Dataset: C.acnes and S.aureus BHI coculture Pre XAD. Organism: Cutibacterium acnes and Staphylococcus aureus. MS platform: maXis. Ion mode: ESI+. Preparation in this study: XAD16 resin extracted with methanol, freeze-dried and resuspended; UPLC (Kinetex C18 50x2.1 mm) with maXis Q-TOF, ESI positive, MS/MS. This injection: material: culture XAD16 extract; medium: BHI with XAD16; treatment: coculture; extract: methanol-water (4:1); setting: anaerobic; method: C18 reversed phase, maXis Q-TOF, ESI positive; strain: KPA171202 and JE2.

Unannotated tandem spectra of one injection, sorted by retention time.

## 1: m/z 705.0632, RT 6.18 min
245.113 (100), 226.154 (29), 583.326 (23), 254.146 (17), 584.329 (13), 246.119 (11), 342.184 (11), 455.268 (9), 244.129 (8), 296.198 (8), 638.341 (8), 308.202 (7), 638.372 (7), 472.288 (7), 355.160 (7), 197.135 (6), 537.300 (6), 120.079 (6)

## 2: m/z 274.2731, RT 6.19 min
274.274 (100), 184.076 (14), 256.266 (14), 106.087 (5), 156.078 (5), 130.068 (4), 202.084 (3), 257.270 (3), 185.104 (3), 184.109 (3), 115.043 (3), 120.085 (3), 102.096 (2), 163.094 (2), 121.100 (2), 166.864 (2), 129.068 (2), 99.041 (2)

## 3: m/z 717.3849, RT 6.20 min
245.116 (100), 409.209 (38), 508.278 (35), 583.328 (35), 381.213 (15), 455.268 (13), 607.343 (12), 169.134 (12), 310.139 (11), 246.118 (11), 584.331 (11), 509.285 (10), 480.285 (9), 342.183 (9), 410.216 (9), 682.379 (6), 197.131 (5), 292.134 (5)

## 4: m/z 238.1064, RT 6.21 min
120.079 (100), 103.057 (12), 121.084 (12), 192.100 (3)

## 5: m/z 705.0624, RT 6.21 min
245.113 (100), 226.157 (21), 583.320 (21), 244.129 (19), 254.149 (17), 246.114 (14), 584.327 (12), 342.179 (11), 638.347 (8), 455.273 (8), 229.152 (8), 555.317 (7), 411.183 (7), 308.197 (6), 197.130 (6), 456.267 (6), 230.114 (6), 537.316 (6)

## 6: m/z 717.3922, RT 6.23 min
245.111 (100), 409.203 (39), 508.269 (38), 583.315 (31), 381.207 (15), 607.335 (14), 584.319 (13), 169.132 (13), 310.137 (12), 246.115 (12), 509.274 (11), 455.256 (11), 342.179 (10), 410.202 (9), 480.273 (9), 197.126 (6), 229.154 (5), 355.157 (5)

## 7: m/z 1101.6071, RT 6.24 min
1101.600 (100), 344.184 (37), 473.271 (19), 245.118 (17), 332.140 (14), 474.283 (12), 227.102 (11), 583.322 (9), 926.485 (8), 1032.684 (8), 827.404 (8), 440.257 (8), 229.155 (7), 308.205 (7), 926.442 (7), 274.093 (6), 230.113 (6), 360.186 (6)

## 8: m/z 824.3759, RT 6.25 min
229.154 (100), 491.176 (59), 440.249 (54), 562.216 (31), 534.220 (24), 212.102 (19), 647.303 (19), 473.163 (17), 230.157 (15), 492.180 (13), 441.254 (13), 217.081 (13), 376.149 (11), 358.138 (11), 563.210 (11), 288.121 (9), 516.205 (8), 247.109 (8)

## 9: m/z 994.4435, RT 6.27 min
261.122 (100), 376.186 (83), 619.267 (67), 233.128 (47), 359.117 (34), 506.186 (30), 591.271 (27), 620.269 (26), 489.246 (26), 377.184 (24), 229.157 (23), 879.366 (22), 244.125 (19), 360.197 (18), 573.258 (17), 460.182 (17), 262.123 (15), 880.410 (15)

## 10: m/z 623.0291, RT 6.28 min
539.999 (100), 623.029 (87), 477.984 (40), 558.007 (30), 393.966 (22), 475.985 (21), 455.984 (18), 413.971 (17), 415.968 (16), 331.950 (15), 540.995 (11), 351.954 (8), 457.975 (8), 289.942 (7), 125.990 (6), 353.950 (6), 291.937 (5), 333.948 (5)

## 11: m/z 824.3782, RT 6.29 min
229.150 (100), 491.173 (62), 440.252 (48), 562.217 (34), 534.218 (32), 212.103 (22), 473.163 (20), 288.118 (16), 647.301 (16), 452.173 (15), 441.248 (15), 588.312 (14), 230.156 (12), 344.176 (12), 376.155 (11), 563.206 (10), 492.169 (10), 217.084 (10)

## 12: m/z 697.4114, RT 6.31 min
473.263 (100), 474.272 (38), 245.125 (31), 229.140 (23), 245.096 (20), 133.084 (20), 279.165 (17), 396.161 (16), 376.228 (16), 177.113 (15), 217.140 (15), 197.161 (13), 245.068 (13), 195.112 (13), 452.183 (12), 324.147 (12), 297.103 (11), 284.120 (11)

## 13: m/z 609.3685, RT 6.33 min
133.081 (100), 177.108 (47), 191.127 (30), 229.158 (23), 147.097 (21), 199.089 (16), 259.119 (15), 263.123 (15), 129.095 (15), 229.121 (14), 188.104 (14), 117.085 (14), 186.123 (14), 101.059 (13), 301.109 (13), 360.202 (13), 201.112 (13), 324.143 (13)

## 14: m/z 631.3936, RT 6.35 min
133.087 (100), 177.113 (68), 229.149 (29), 244.130 (26), 159.094 (21), 215.139 (21), 191.124 (20), 197.126 (18), 116.069 (16), 199.093 (15), 221.140 (15), 230.111 (15), 239.142 (15), 235.149 (15), 263.147 (14), 277.129 (14), 219.122 (13), 131.089 (13)

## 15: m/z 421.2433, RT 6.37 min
207.111 (100), 151.121 (64), 215.135 (30), 179.116 (26), 208.116 (12), 152.122 (7), 235.144 (4), 307.129 (4), 120.088 (4), 136.073 (3), 180.111 (3), 124.108 (3)

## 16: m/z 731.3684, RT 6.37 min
245.117 (100), 229.157 (88), 437.205 (42), 583.333 (37), 536.291 (29), 344.183 (27), 230.162 (26), 246.116 (22), 227.107 (22), 212.098 (21), 440.253 (20), 455.268 (19), 133.088 (18), 338.138 (16), 197.135 (15), 409.235 (15), 441.249 (15), 183.147 (14)

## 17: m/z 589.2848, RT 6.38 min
229.153 (100), 326.206 (72), 236.141 (67), 219.115 (32), 240.133 (27), 145.057 (26), 304.153 (25), 133.085 (24), 286.140 (22), 189.124 (20), 227.116 (19), 183.144 (19), 132.097 (17), 173.056 (17), 177.111 (15), 163.050 (14), 220.114 (14), 327.191 (14)

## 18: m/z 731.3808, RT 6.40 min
245.114 (100), 229.154 (68), 440.253 (31), 583.329 (29), 437.210 (29), 536.281 (24), 212.101 (19), 338.130 (18), 342.185 (17), 409.200 (16), 244.132 (15), 230.116 (15), 428.213 (14), 472.289 (14), 384.208 (13), 169.137 (13), 406.206 (13), 344.185 (13)

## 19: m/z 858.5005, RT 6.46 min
473.276 (100), 474.275 (25), 229.155 (8), 572.340 (8), 376.224 (7), 638.352 (6), 177.110 (6), 133.088 (6), 475.284 (5), 342.184 (5), 360.198 (4), 195.112 (4), 537.308 (3), 308.196 (3), 573.346 (3), 406.196 (3), 409.246 (3), 279.173 (3)

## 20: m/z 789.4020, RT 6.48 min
406.201 (100), 407.201 (16), 428.221 (12), 307.128 (9), 229.159 (6), 244.132 (6), 177.114 (6), 133.087 (4), 408.215 (4), 245.120 (4)

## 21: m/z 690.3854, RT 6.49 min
229.157 (100), 245.112 (88), 133.086 (51), 177.112 (34), 583.328 (25), 191.133 (23), 441.259 (23), 406.202 (20), 440.273 (18), 584.338 (18), 227.060 (18), 212.106 (18), 120.086 (16), 455.259 (16), 173.116 (15), 244.120 (15), 246.113 (15), 230.163 (15)

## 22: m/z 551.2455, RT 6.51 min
438.168 (100), 420.155 (46), 251.139 (42), 133.088 (42), 533.222 (34), 323.106 (23), 177.121 (22), 341.117 (22), 439.164 (20), 305.090 (17), 505.253 (16), 244.129 (16), 230.118 (16), 102.068 (15), 534.256 (14), 275.150 (14), 451.251 (14), 199.079 (13)

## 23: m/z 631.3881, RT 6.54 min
133.091 (100), 177.118 (70), 147.107 (29), 211.150 (20), 229.143 (19), 191.129 (16), 221.152 (16), 217.119 (14), 168.117 (14), 283.182 (14), 183.149 (14), 235.169 (13), 120.088 (13), 131.078 (13), 327.203 (12), 166.093 (11), 583.358 (11), 129.093 (11)

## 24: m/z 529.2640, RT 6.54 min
255.116 (100), 227.120 (94), 283.121 (21), 177.112 (20), 256.121 (19), 228.120 (19), 229.154 (15), 133.090 (15), 129.088 (8), 363.207 (7), 130.068 (7), 191.122 (6), 465.266 (6), 167.084 (6), 217.139 (5), 349.164 (5), 159.101 (5), 349.211 (5)

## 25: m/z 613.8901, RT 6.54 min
133.085 (100), 177.110 (57), 221.140 (21), 173.118 (16), 147.100 (14), 191.131 (14), 173.096 (14), 229.155 (13), 124.079 (12), 129.089 (12), 235.156 (11), 230.110 (11), 175.123 (10), 146.102 (10), 219.115 (10), 183.147 (10), 244.129 (9), 283.164 (9)

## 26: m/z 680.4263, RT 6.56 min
133.086 (100), 177.112 (82), 221.137 (22), 244.126 (21), 229.156 (20), 147.100 (18), 146.089 (17), 129.094 (17), 133.109 (16), 191.126 (16), 134.094 (15), 117.089 (15), 235.153 (13), 132.102 (13), 131.083 (12), 183.150 (12), 153.095 (12), 173.094 (12)

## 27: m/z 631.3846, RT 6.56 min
133.087 (100), 177.112 (54), 147.104 (20), 191.125 (19), 211.144 (13), 244.133 (13), 175.102 (12), 173.119 (12), 195.124 (11), 212.151 (11), 173.097 (10), 131.069 (10), 124.081 (9), 129.091 (9), 199.095 (9), 239.157 (9), 301.157 (8), 583.332 (8)

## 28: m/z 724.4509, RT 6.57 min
133.087 (100), 229.165 (41), 177.115 (39), 721.333 (31), 721.428 (26), 131.071 (24), 175.098 (24), 722.346 (23), 722.307 (21), 244.124 (21), 722.420 (20), 191.122 (19), 173.111 (18), 129.091 (18), 146.099 (18), 197.141 (17), 117.092 (17), 147.108 (16)

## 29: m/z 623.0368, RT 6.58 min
540.007 (100), 623.037 (98), 477.995 (37), 558.021 (37), 475.994 (23), 393.969 (22), 273.131 (21), 455.987 (17), 413.977 (16), 301.131 (16), 415.969 (15), 541.007 (14), 331.952 (11), 133.084 (11), 183.150 (10), 351.959 (10), 211.144 (9), 457.980 (8)

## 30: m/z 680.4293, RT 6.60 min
133.087 (100), 177.113 (79), 229.154 (36), 191.127 (24), 221.137 (22), 129.094 (20), 173.118 (20), 235.153 (14), 147.104 (14), 131.092 (14), 102.067 (14), 265.160 (12), 219.122 (11), 451.255 (11), 146.095 (10), 244.124 (10), 211.143 (9), 230.115 (9)

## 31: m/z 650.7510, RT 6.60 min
133.085 (100), 177.111 (61), 244.125 (41), 191.126 (23), 648.308 (21), 221.140 (19), 147.100 (19), 229.152 (16), 235.156 (16), 129.092 (15), 180.107 (14), 102.068 (13), 230.115 (11), 178.113 (11), 188.102 (11), 239.145 (11), 168.106 (10), 187.113 (9)

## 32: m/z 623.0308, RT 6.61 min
540.001 (100), 623.029 (88), 477.985 (34), 558.011 (30), 475.990 (26), 393.966 (24), 455.983 (23), 415.974 (16), 413.974 (14), 273.132 (13), 331.950 (11), 541.008 (10), 351.956 (10), 133.086 (9), 183.150 (7), 289.943 (6), 301.125 (6), 177.112 (6)

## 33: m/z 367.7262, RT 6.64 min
154.122 (100), 182.117 (72), 295.201 (47), 267.206 (37), 244.128 (35), 147.075 (19), 155.125 (12), 227.105 (11), 296.200 (11), 169.137 (10), 130.053 (7), 183.118 (6), 156.075 (6), 245.132 (6), 112.114 (5), 211.150 (5), 207.110 (5), 141.102 (4)

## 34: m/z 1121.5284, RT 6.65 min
1121.528 (100), 1104.500 (10), 1105.508 (9), 594.334 (8), 365.222 (8), 337.215 (7), 230.114 (6), 245.116 (5), 596.338 (5), 583.314 (5), 366.235 (5), 344.183 (5), 595.331 (4), 343.189 (4), 616.295 (4), 244.128 (3), 1106.480 (3), 183.151 (3)

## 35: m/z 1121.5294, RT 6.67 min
1121.530 (100), 594.322 (13), 1105.469 (12), 595.310 (10), 365.217 (10), 583.312 (10), 1104.483 (9), 230.118 (9), 177.110 (8), 781.437 (8), 245.116 (8), 590.291 (7), 229.144 (7), 440.239 (6), 356.202 (6), 1104.561 (6), 344.182 (6), 187.110 (6)

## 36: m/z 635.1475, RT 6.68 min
133.084 (100), 177.112 (84), 102.065 (22), 221.137 (21), 168.108 (19), 191.131 (17), 147.101 (15), 180.101 (14), 131.091 (14), 146.094 (14), 199.097 (14), 283.167 (13), 188.107 (13), 175.104 (12), 158.091 (12), 235.151 (12), 173.102 (12), 131.069 (11)

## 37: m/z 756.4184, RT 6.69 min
133.086 (100), 177.113 (69), 176.038 (45), 344.185 (40), 247.076 (33), 490.160 (26), 264.103 (22), 229.114 (19), 201.122 (17), 147.099 (17), 191.125 (17), 173.119 (17), 221.138 (16), 129.096 (14), 244.097 (14), 146.093 (13), 229.151 (12), 235.154 (12)

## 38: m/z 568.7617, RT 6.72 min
186.125 (100), 284.127 (74), 397.209 (36), 201.126 (32), 312.155 (32), 133.087 (28), 177.114 (23), 369.220 (21), 169.100 (19), 214.119 (17), 155.083 (14), 141.105 (14), 496.278 (13), 187.126 (12), 266.154 (12), 330.168 (12), 285.129 (11), 398.218 (11)

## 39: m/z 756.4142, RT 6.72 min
176.034 (100), 133.082 (59), 490.168 (53), 247.071 (50), 201.118 (48), 264.098 (43), 177.110 (40), 229.114 (36), 200.099 (33), 219.077 (32), 129.099 (30), 357.117 (29), 375.128 (27), 244.092 (25), 344.177 (24), 221.132 (21), 491.140 (20), 199.176 (20)

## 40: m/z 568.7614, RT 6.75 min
186.123 (100), 284.125 (62), 397.206 (42), 201.123 (35), 312.155 (31), 214.119 (27), 369.214 (20), 496.278 (17), 169.100 (14), 141.102 (14), 285.130 (12), 133.087 (12), 177.112 (12), 155.081 (11), 330.169 (11), 187.116 (10), 266.148 (9), 300.160 (9)

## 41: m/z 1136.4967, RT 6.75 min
923.408 (100), 825.432 (57), 924.399 (38), 496.281 (32), 397.212 (30), 1038.545 (29), 826.436 (28), 610.296 (25), 709.383 (23), 610.326 (22), 284.125 (17), 497.270 (17), 838.441 (15), 625.318 (14), 1039.561 (13), 925.376 (12), 710.381 (11), 925.422 (11)

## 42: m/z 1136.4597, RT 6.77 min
1136.468 (100), 923.373 (92), 825.412 (58), 924.434 (44), 924.358 (37), 397.179 (37), 496.293 (31), 1038.474 (28), 610.298 (24), 826.475 (24), 284.107 (23), 826.387 (21), 709.321 (21), 610.254 (20), 497.238 (19), 709.396 (19), 1039.563 (18), 625.327 (18)

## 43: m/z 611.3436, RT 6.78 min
133.081 (100), 177.105 (67), 147.095 (21), 191.122 (18), 129.088 (17), 175.095 (14), 221.134 (13), 168.103 (13), 235.146 (12), 102.064 (12), 151.084 (12), 173.100 (11), 131.077 (11), 146.087 (10), 509.273 (10), 199.102 (9), 134.083 (9), 132.097 (9)

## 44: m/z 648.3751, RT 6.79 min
133.084 (100), 177.112 (53), 244.127 (43), 309.179 (21), 147.101 (20), 173.093 (19), 146.094 (19), 129.087 (18), 197.124 (16), 101.062 (14), 191.124 (14), 147.080 (13), 195.113 (13), 221.139 (13), 180.099 (12), 166.088 (12), 199.090 (12), 465.256 (11)

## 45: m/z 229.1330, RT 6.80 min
214.108 (100), 159.089 (35), 215.112 (22), 136.061 (10), 185.107 (9), 213.108 (9), 213.085 (9), 137.066 (8), 132.080 (7), 199.069 (6), 151.082 (5), 186.126 (5), 130.059 (5), 183.083 (5), 120.079 (4), 173.094 (4), 181.102 (4), 171.093 (3)

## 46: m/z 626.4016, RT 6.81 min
623.017 (100), 133.084 (69), 177.109 (56), 624.026 (40), 191.126 (13), 221.136 (12), 173.110 (11), 168.107 (11), 129.090 (10), 180.103 (9), 147.102 (9), 229.151 (8), 217.120 (8), 146.091 (7), 131.092 (7), 622.017 (7), 166.088 (7), 178.113 (7)

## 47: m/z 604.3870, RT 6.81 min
133.083 (100), 177.106 (81), 221.130 (24), 191.124 (23), 173.106 (21), 131.087 (19), 175.106 (18), 146.090 (17), 102.065 (16), 199.090 (16), 147.095 (16), 195.105 (15), 151.083 (15), 180.100 (14), 283.165 (14), 168.103 (13), 224.129 (13), 197.124 (12)

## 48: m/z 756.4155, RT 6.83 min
344.184 (100), 176.038 (61), 247.075 (45), 133.085 (40), 490.173 (37), 177.113 (36), 201.124 (26), 264.107 (24), 267.134 (22), 244.096 (19), 227.102 (18), 345.188 (18), 229.119 (17), 191.128 (17), 219.079 (17), 147.107 (16), 375.134 (15), 357.123 (14)

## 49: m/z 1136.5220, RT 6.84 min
923.420 (100), 1136.523 (94), 825.440 (56), 924.423 (47), 496.276 (40), 1038.570 (33), 397.214 (30), 610.335 (30), 826.443 (28), 709.403 (27), 284.123 (21), 497.269 (17), 625.310 (16), 838.454 (14), 1039.581 (13), 1039.528 (12), 925.453 (12), 640.297 (11)

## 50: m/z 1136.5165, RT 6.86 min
923.415 (100), 825.425 (81), 397.208 (65), 496.266 (65), 924.448 (48), 709.385 (39), 284.123 (39), 610.300 (33), 826.433 (32), 1038.503 (32), 1038.542 (27), 610.342 (24), 925.461 (23), 1038.603 (23), 1039.538 (20), 625.307 (16), 923.554 (16), 497.280 (15)

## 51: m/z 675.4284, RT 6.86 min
133.084 (100), 673.341 (90), 177.109 (54), 147.097 (21), 173.109 (21), 131.092 (20), 191.127 (19), 146.091 (16), 175.100 (15), 235.147 (14), 129.088 (14), 153.097 (13), 102.064 (12), 175.118 (12), 221.138 (10), 168.106 (10), 217.131 (9), 205.136 (9)

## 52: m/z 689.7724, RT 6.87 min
133.086 (100), 177.111 (85), 147.101 (31), 191.126 (23), 131.089 (19), 173.102 (19), 175.113 (19), 124.081 (17), 221.137 (16), 153.100 (14), 129.091 (14), 146.091 (11), 102.067 (11), 180.103 (11), 235.156 (10), 239.139 (10), 215.129 (10), 229.152 (10)

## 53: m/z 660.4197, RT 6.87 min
133.086 (100), 245.114 (81), 177.112 (66), 267.134 (25), 191.127 (21), 129.092 (19), 147.101 (17), 102.069 (17), 131.090 (16), 221.137 (15), 202.119 (15), 246.116 (13), 173.104 (12), 246.138 (12), 187.113 (11), 235.154 (11), 146.095 (10), 124.080 (10)

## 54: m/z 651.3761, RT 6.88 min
244.130 (100), 133.089 (31), 309.176 (24), 147.080 (23), 245.132 (15), 177.113 (14), 191.129 (7), 227.104 (7), 173.102 (7), 131.076 (5), 129.094 (5), 131.093 (5), 101.058 (5), 180.107 (5), 109.079 (5), 199.095 (5), 158.093 (5), 146.095 (4)

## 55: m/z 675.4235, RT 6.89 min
673.352 (100), 133.086 (34), 177.112 (24), 146.097 (8), 191.129 (8), 545.296 (7), 131.087 (6), 147.102 (6), 124.079 (6), 173.113 (6), 221.137 (5), 129.091 (5), 175.114 (5), 158.096 (4), 102.069 (4), 235.153 (4), 153.102 (4), 195.113 (3)

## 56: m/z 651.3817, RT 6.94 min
244.125 (100), 133.083 (29), 309.176 (23), 177.111 (15), 229.152 (14), 245.129 (13), 147.074 (12), 440.236 (7), 102.067 (6), 212.098 (6), 131.090 (5), 191.126 (5), 173.112 (5), 199.091 (5), 146.093 (4), 310.184 (4), 109.075 (4), 175.108 (4)

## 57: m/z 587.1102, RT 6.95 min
133.085 (100), 177.111 (60), 191.128 (22), 147.100 (20), 131.088 (19), 173.115 (17), 221.139 (14), 168.107 (14), 129.090 (13), 134.086 (13), 146.095 (12), 109.075 (12), 235.151 (12), 187.116 (11), 124.080 (10), 102.068 (10), 199.101 (10), 180.107 (10)

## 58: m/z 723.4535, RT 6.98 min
133.085 (100), 177.111 (69), 191.131 (33), 147.104 (24), 221.139 (23), 173.101 (22), 153.103 (19), 129.086 (19), 175.114 (19), 131.091 (18), 235.154 (17), 146.097 (17), 102.070 (14), 215.132 (13), 209.129 (13), 202.121 (13), 187.115 (12), 195.116 (12)

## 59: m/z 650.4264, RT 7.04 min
133.087 (100), 177.114 (59), 191.132 (29), 229.155 (26), 147.105 (23), 131.090 (18), 212.102 (18), 440.255 (16), 235.163 (16), 173.115 (15), 129.094 (15), 175.101 (14), 205.149 (11), 199.095 (11), 146.098 (11), 153.101 (11), 197.127 (11), 202.119 (10)

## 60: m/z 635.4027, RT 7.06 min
133.090 (100), 177.110 (60), 191.128 (29), 147.100 (28), 131.098 (22), 131.088 (22), 146.095 (22), 173.111 (21), 175.120 (20), 221.140 (19), 187.122 (18), 124.084 (17), 202.125 (16), 168.109 (15), 235.156 (15), 180.100 (13), 246.149 (11), 171.108 (11)

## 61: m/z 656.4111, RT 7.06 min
133.083 (100), 133.096 (95), 177.114 (94), 131.087 (48), 173.100 (40), 191.126 (39), 147.106 (36), 146.092 (35), 221.129 (29), 175.109 (28), 197.126 (24), 187.111 (23), 151.083 (22), 180.104 (21), 202.109 (21), 235.142 (21), 217.127 (20), 129.094 (20)

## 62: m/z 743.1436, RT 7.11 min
133.092 (100), 177.120 (48), 147.105 (28), 191.133 (21), 131.095 (19), 221.143 (18), 153.107 (17), 131.084 (17), 235.171 (17), 175.119 (15), 297.185 (15), 173.113 (14), 229.154 (13), 178.124 (12), 224.134 (11), 197.128 (11), 129.095 (10), 215.141 (10)

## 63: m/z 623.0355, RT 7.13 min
540.006 (100), 623.031 (92), 477.994 (45), 558.019 (32), 393.975 (27), 475.993 (26), 455.990 (22), 133.087 (20), 415.976 (20), 413.981 (17), 177.115 (11), 331.959 (11), 351.963 (10), 541.014 (10), 289.948 (9), 395.975 (6), 291.946 (6), 353.960 (6)

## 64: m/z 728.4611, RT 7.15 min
133.088 (100), 177.116 (62), 191.128 (28), 147.107 (23), 129.093 (23), 173.112 (21), 153.107 (17), 173.095 (17), 221.149 (16), 235.156 (14), 131.070 (14), 279.178 (14), 101.063 (13), 175.111 (13), 239.143 (12), 283.166 (12), 275.188 (11), 146.090 (11)

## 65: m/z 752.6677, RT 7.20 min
133.087 (100), 474.173 (78), 177.108 (56), 231.082 (46), 201.122 (42), 173.098 (39), 244.093 (38), 191.131 (36), 147.103 (32), 248.101 (31), 101.063 (30), 129.102 (30), 298.099 (27), 175.116 (25), 456.152 (25), 244.131 (24), 229.120 (22), 315.137 (20)

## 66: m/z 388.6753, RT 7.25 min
203.103 (100), 136.075 (65), 197.130 (65), 225.123 (18), 159.074 (15), 340.145 (15), 198.131 (12), 137.083 (9), 185.091 (8), 383.182 (7), 204.100 (7), 187.076 (6), 129.065 (6), 366.183 (6), 383.210 (5), 211.148 (5), 261.117 (5), 213.086 (5)

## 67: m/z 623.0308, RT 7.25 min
623.030 (100), 540.008 (86), 477.992 (35), 558.016 (35), 393.971 (20), 455.987 (20), 475.993 (19), 133.087 (16), 331.959 (15), 413.981 (14), 415.975 (13), 541.011 (12), 177.112 (10), 351.964 (8), 289.943 (8), 457.987 (8), 147.100 (5), 349.969 (5)

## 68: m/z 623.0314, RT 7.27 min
623.032 (100), 540.007 (96), 477.990 (40), 558.016 (31), 475.992 (20), 393.971 (19), 455.989 (17), 413.975 (17), 133.086 (14), 415.974 (14), 541.005 (13), 331.953 (11), 351.959 (7), 289.943 (6), 177.112 (6), 373.967 (5), 125.992 (5), 457.988 (5)

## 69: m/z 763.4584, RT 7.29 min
133.086 (100), 330.149 (94), 177.111 (63), 302.157 (45), 191.128 (36), 443.230 (35), 147.103 (31), 129.104 (29), 221.138 (25), 197.130 (23), 444.238 (19), 331.156 (19), 202.117 (18), 242.184 (18), 355.238 (18), 204.136 (17), 242.153 (17), 173.111 (16)

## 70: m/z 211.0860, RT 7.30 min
211.086 (100), 169.076 (85), 193.074 (83), 170.076 (13), 194.078 (10), 167.061 (9), 185.071 (5), 192.069 (5), 140.054 (4), 168.068 (3), 184.148 (3), 154.073 (3), 166.061 (3), 98.062 (3)

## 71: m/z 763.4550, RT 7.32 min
330.146 (100), 133.086 (79), 177.111 (62), 302.151 (53), 443.224 (44), 147.098 (23), 191.126 (22), 331.146 (22), 129.101 (20), 242.152 (19), 327.230 (16), 178.113 (16), 444.231 (15), 131.068 (15), 204.135 (14), 175.110 (14), 131.090 (14), 242.186 (14)

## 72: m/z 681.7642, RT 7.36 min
133.086 (100), 177.110 (64), 191.129 (46), 147.100 (30), 129.093 (29), 173.112 (22), 187.111 (17), 202.118 (17), 229.152 (17), 217.124 (16), 178.115 (16), 102.067 (15), 173.097 (15), 161.118 (15), 103.075 (14), 235.152 (14), 131.088 (14), 221.137 (14)

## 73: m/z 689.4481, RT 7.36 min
133.086 (100), 177.112 (75), 147.101 (37), 191.128 (33), 129.092 (26), 221.137 (19), 173.118 (15), 229.154 (15), 187.111 (15), 175.113 (13), 101.061 (13), 205.143 (12), 168.107 (12), 131.075 (11), 146.094 (10), 209.133 (10), 265.164 (10), 249.165 (10)

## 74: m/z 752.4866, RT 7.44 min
133.086 (100), 177.111 (62), 473.279 (42), 191.126 (33), 231.079 (28), 235.155 (28), 474.164 (26), 129.092 (26), 201.122 (19), 221.141 (19), 147.104 (18), 165.101 (15), 160.107 (14), 101.065 (12), 229.151 (12), 161.118 (12), 209.137 (11), 230.114 (11)
